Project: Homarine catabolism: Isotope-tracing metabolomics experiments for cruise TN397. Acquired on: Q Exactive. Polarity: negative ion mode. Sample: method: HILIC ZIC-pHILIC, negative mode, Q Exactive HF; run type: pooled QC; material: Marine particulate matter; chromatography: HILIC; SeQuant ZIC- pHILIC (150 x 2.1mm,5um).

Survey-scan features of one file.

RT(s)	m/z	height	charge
528	74.9607	6.1e4	-
528	149.0825	5.4e4	-
528	154.9464	4.5e4	-
528	239.1060	4.4e4	-
529	146.0351	1.3e5	-
529	216.0889	9.1e4	-
529	126.0299	6.7e4	-
529	151.0505	6.6e4	-
529	154.0614	6.4e4	-
529	61.0044	6.4e4	-
529	155.0354	4.9e4	-
529	243.0999	4.7e4	-
529	177.0409	4.3e4	-
530	81.0447	4.5e5	-
530	213.0892	9.4e4	-
530	166.0616	8.9e4	-
530	117.0191	6.8e4	-
530	185.9490	6.6e4	-
530	117.0448	6.0e4	-
530	164.0571	5.2e4	-
530	134.0544	3.9e4	-
531	61.0175	3.9e5	-
531	167.8360	7.0e4	-
531	239.1400	4.1e4	-
532	214.0811	7.0e4	-
533	160.0972	8.2e4	-
533	135.8938	7.3e4	-
533	157.0114	5.4e4	-
533	171.1385	4.6e4	-
534	174.9061	9.6e4	-
534	136.8766	8.3e4	-
534	170.9962	7.3e4	-
535	134.8643	5.0e4	-
535	61.0044	4.9e4	-
536	61.0270	9.4e4	-
536	191.0933	9.2e4	-
536	137.0459	9.1e4	-
536	142.0402	8.3e4	-
536	143.0354	7.9e4	-
536	176.0572	7.7e4	-
536	139.0616	7.2e4	-
536	116.0343	5.8e4	-
536	201.0889	5.5e4	-
536	180.0773	4.1e4	-
536	96.0444	4.0e4	-
537	140.0456	1.3e5	-
537	166.0616	9.0e4	-
537	150.0301	8.2e4	-
537	169.8333	7.2e4	-
537	199.1699	5.7e4	-
537	85.0396	4.9e4	-
537	93.0447	4.9e4	-
537	108.0444	4.3e4	-
537	176.0227	4.1e4	-
537	300.0092	3.9e4	-
538	201.1129	4.3e4	-
539	76.9868	2.9e5	-
539	136.8907	2.2e5	-
539	101.0233	7.7e4	-
539	211.0735	5.2e4	-
539	239.1058	4.4e4	-
539	134.0462	4.1e4	-
539	98.0348	8.6e4	-
539	133.0146	7.1e4	-
539	242.1040	5.9e4	-
541	129.0294	5.3e4	-
541	259.9363	4.5e4	-
542	130.9563	3.2e5	-
542	132.9534	1.6e5	-
543	256.0595	7.7e4	-
543	61.0041	6.8e4	-
543	96.9208	6.3e4	-
543	132.8992	4.6e4	-
543	134.8965	4.4e4	-
544	186.0182	8.4e4	-
544	138.8744	7.4e4	-
544	270.1117	6.7e4	-
544	245.0862	6.3e4	-
544	74.9607	4.8e4	-
544	187.0732	4.5e4	-
544	158.0546	4.3e4	-
545	185.0827	9.6e4	-
546	123.0553	3.5e5	-
546	197.8075	3.4e5	-
546	135.0666	2.9e5	-
546	189.0776	2.3e5	-
546	195.8105	2.3e5	-
546	84.0192	2.2e5	-
546	160.0620	2.1e5	-
546	172.0622	1.9e5	-
546	172.0277	1.6e5	-
546	200.0937	1.5e5	-
546	187.0619	1.4e5	-
546	179.0567	1.4e5	-
546	152.0458	1.4e5	-
546	134.0714	1.2e5	-
546	158.0464	1.2e5	-
546	84.0272	1.1e5	-
546	191.0569	1.0e5	-
546	94.0400	9.7e4	-
